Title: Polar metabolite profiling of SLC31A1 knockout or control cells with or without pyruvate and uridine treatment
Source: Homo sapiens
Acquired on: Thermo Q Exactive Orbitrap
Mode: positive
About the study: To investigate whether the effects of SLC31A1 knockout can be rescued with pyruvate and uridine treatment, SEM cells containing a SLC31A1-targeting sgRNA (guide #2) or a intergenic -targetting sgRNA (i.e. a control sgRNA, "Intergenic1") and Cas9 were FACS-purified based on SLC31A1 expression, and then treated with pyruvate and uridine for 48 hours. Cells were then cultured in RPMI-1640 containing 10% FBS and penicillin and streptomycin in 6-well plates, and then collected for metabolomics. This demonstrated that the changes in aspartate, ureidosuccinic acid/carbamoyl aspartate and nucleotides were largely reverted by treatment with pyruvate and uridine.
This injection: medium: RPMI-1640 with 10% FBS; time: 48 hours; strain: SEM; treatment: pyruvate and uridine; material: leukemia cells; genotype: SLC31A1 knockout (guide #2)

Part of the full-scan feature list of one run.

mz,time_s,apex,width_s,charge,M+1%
163.075,850,3.1e4,362,-,-
828.084,850,3.0e4,22,-,-
139.123,851,3.9e5,197,-,-
167.104,851,1.0e5,23,-,-
185.119,851,8.2e4,23,-,-
185.120,851,7.5e4,20,-,-
218.186,851,6.4e4,43,-,-
828.252,851,4.8e4,23,-,-
237.081,851,4.5e4,23,-,-
211.169,851,3.2e4,80,-,-
149.060,851,3.1e4,342,-,-
165.071,851,3.0e4,183,-,-
175.181,853,1.2e5,22,-,-
277.200,853,3.1e4,154,-,-
193.061,853,3.0e4,144,-,-
88.076,854,3.2e5,8,-,-
110.060,854,3.0e4,168,-,-
543.046,854,2.9e4,12,-,-
521.063,856,1.2e5,17,1,22
827.917,856,3.4e4,25,-,-
710.072,858,5.1e4,29,-,-
710.214,858,3.5e4,37,-,-
88.076,861,3.2e5,16,-,-
628.130,862,3.1e4,25,-,-
163.071,864,7.4e4,104,-,-
526.104,864,7.0e4,31,-,-
227.183,867,3.6e4,304,-,-
241.154,870,4.3e4,394,-,-
531.059,870,3.7e4,43,-,-
419.061,870,3.7e4,14,-,-
779.512,871,3.5e4,14,-,-
189.135,875,1.0e5,25,-,-
88.076,876,2.8e5,25,-,-
475.969,878,3.0e4,20,-,-
456.937,881,1.4e5,20,1,19
190.119,882,4.0e4,40,-,-
257.933,885,6.5e4,22,-,-
163.133,887,4.4e4,411,-,-
710.215,887,3.2e4,11,-,-
710.358,887,2.9e4,12,-,-
262.888,889,2.9e4,20,-,-
505.063,898,4.7e4,14,-,-
714.805,902,3.8e4,8,-,-
88.076,906,2.7e5,19,-,-
798.993,906,5.8e4,28,-,-
170.117,907,4.1e4,414,-,-
273.254,907,2.9e4,47,-,-
498.109,909,5.5e4,26,-,-
221.003,909,3.4e4,39,-,-
436.340,910,3.0e4,188,-,-
156.138,913,3.0e4,337,-,-
120.066,915,1.4e5,161,-,-
709.786,937,3.1e4,16,-,-
88.076,944,2.9e5,53,-,-
132.066,946,2.1e5,75,-,-
172.133,946,1.2e5,485,-,-
828.084,949,2.9e4,25,-,-
710.072,951,2.9e4,45,-,-
206.113,958,4.3e4,28,-,-
236.124,958,3.8e4,29,-,-
552.101,960,3.6e4,22,-,-
152.047,961,1.9e5,483,-,-
221.003,966,1.5e5,5,-,-
186.076,966,3.0e4,112,-,-
162.087,972,6.2e4,39,-,-
102.055,974,3.3e5,67,-,-
400.886,977,5.1e4,165,-,-
88.076,979,2.7e5,22,-,-
139.018,980,9.4e4,396,-,-
367.092,980,3.5e4,37,-,-
146.092,980,3.1e4,43,-,-
97.991,982,3.0e4,285,-,-
141.051,983,3.8e4,260,-,-
346.981,989,4.0e4,151,-,-
353.954,989,3.0e4,129,-,-
293.004,991,4.5e4,120,-,-
311.944,992,2.9e4,135,-,-
352.970,994,3.5e4,154,-,-
88.076,999,2.4e5,17,-,-
180.044,999,1.2e5,345,-,-
163.071,1000,1.3e5,30,-,-
274.994,1002,8.3e4,154,-,-
158.165,1005,2.2e5,101,-,-
440.942,1005,4.2e4,25,-,-
182.077,1008,1.6e5,279,-,-
298.993,1008,3.2e4,71,-,-
88.076,1010,2.5e5,30,-,-
375.936,1010,7.9e4,138,-,-
164.103,1011,3.8e5,53,1,6
142.948,1011,6.8e4,200,-,-
378.899,1014,5.2e4,129,-,-
351.936,1019,1.1e5,126,-,-
220.925,1019,3.1e4,169,-,-
234.077,1020,5.2e4,250,-,-
293.988,1020,2.9e4,78,-,-
304.899,1022,3.2e4,81,-,-
280.983,1024,4.8e4,192,-,-
198.001,1027,4.8e4,132,-,-
221.017,1030,7.0e4,206,-,-
322.909,1031,5.1e4,144,-,-
163.033,1033,4.2e4,148,-,-
256.984,1033,3.6e4,127,-,-
278.902,1033,3.1e4,84,-,-
390.876,1033,3.0e4,81,-,-
374.902,1034,1.9e5,65,1,18
393.946,1034,8.2e4,81,-,-
239.027,1034,4.5e4,115,-,-
122.006,1036,3.9e4,151,-,-
137.050,1036,3.2e4,68,-,-
452.880,1038,6.7e4,81,-,-
88.076,1039,2.5e5,12,-,-
191.128,1039,1.1e5,470,-,-
197.017,1041,9.9e4,144,-,-
297.959,1041,8.9e4,84,-,-
135.076,1041,8.3e4,33,-,-
273.960,1041,5.8e4,73,-,-
161.071,1041,3.0e4,311,-,-
179.060,1042,5.4e4,85,-,-
143.040,1044,1.9e5,115,-,-
161.050,1044,1.5e5,141,-,-
119.040,1044,4.4e4,96,-,-
244.932,1044,3.9e4,85,-,-
120.972,1044,3.8e4,68,-,-
140.959,1044,3.5e4,76,-,-
315.969,1045,8.5e4,71,-,-
418.892,1045,4.2e4,64,-,-
344.891,1045,3.3e4,53,-,-
219.983,1045,3.2e4,64,-,-
167.091,1045,2.9e4,33,-,-
438.840,1047,5.4e4,45,-,-
378.873,1047,5.1e4,26,-,-
203.956,1047,3.3e4,51,-,-
296.925,1048,1.2e5,39,-,-
422.865,1048,5.4e4,45,-,-
400.855,1048,3.3e4,11,-,-
186.944,1050,1.8e5,30,1,13
164.930,1050,9.5e4,45,-,-
218.949,1050,6.6e4,17,-,-
362.897,1050,5.2e4,16,-,-
184.920,1050,5.2e4,14,-,-
202.934,1050,4.6e4,14,-,-
266.914,1050,4.3e4,25,-,-
300.897,1050,3.4e4,11,-,-
237.993,1050,3.0e4,39,-,-
226.937,1052,1.3e5,11,-,-
356.855,1052,6.0e4,8,-,-
266.897,1052,3.8e4,11,-,-
139.087,1052,3.5e4,325,-,-
308.885,1052,3.1e4,8,-,-
89.107,1053,1.7e5,179,-,-
464.842,1053,6.9e4,20,-,-
570.807,1053,4.3e4,8,-,-
462.819,1053,3.2e4,8,-,-
111.055,1056,2.0e5,132,-,-
175.090,1058,5.4e4,465,-,-
111.092,1062,1.2e5,33,-,-
112.112,1062,5.2e4,15,-,-
84.963,1064,2.2e5,6,-,-
420.317,1065,8.4e4,432,-,-
896.280,1067,2.3e5,20,-,-
484.894,1067,1.5e5,15,-,-
358.880,1067,1.3e5,9,-,-
433.329,1067,1.2e5,427,-,-
70.753,1067,1.2e5,18,-,-
75.199,1067,1.0e5,25,-,-
294.872,1067,9.9e4,7,-,-
73.196,1067,6.5e4,7,-,-
292.876,1068,4.0e5,19,-,-
129.138,1068,4.0e5,67,-,-
939.745,1068,2.9e5,22,-,-
528.887,1068,2.6e5,28,-,-
332.868,1068,2.6e5,16,-,-
398.839,1068,2.4e5,22,-,-
465.885,1070,4.4e5,23,-,-
274.925,1070,4.2e5,10,-,-
84.963,1070,3.8e5,7,-,-
855.757,1070,3.8e5,19,-,-
862.803,1070,3.6e5,22,-,-
885.789,1070,3.4e5,23,-,-
677.807,1070,3.3e5,19,1,61
426.866,1070,3.2e5,22,-,-
969.771,1070,2.4e5,26,-,-
79.646,1070,1.9e5,7,-,-
72.757,1070,1.9e5,10,-,-
805.754,1070,1.8e5,23,-,-
292.907,1070,1.5e5,40,-,-
717.326,1070,1.2e5,12,-,-
656.799,1071,4.0e5,15,-,-
549.869,1071,4.0e5,23,1,44
571.848,1071,3.8e5,23,-,-
274.890,1071,3.5e5,26,-,-
234.902,1071,3.4e5,25,-,-
699.790,1071,2.5e5,25,-,-
711.750,1071,2.4e5,25,-,-
601.845,1071,2.2e5,25,-,-
275.034,1071,2.0e5,25,-,-
70.315,1071,1.7e5,23,-,-
82.089,1071,1.3e5,13,-,-
73.196,1071,1.0e5,9,-,-
729.789,1072,4.3e5,16,-,-
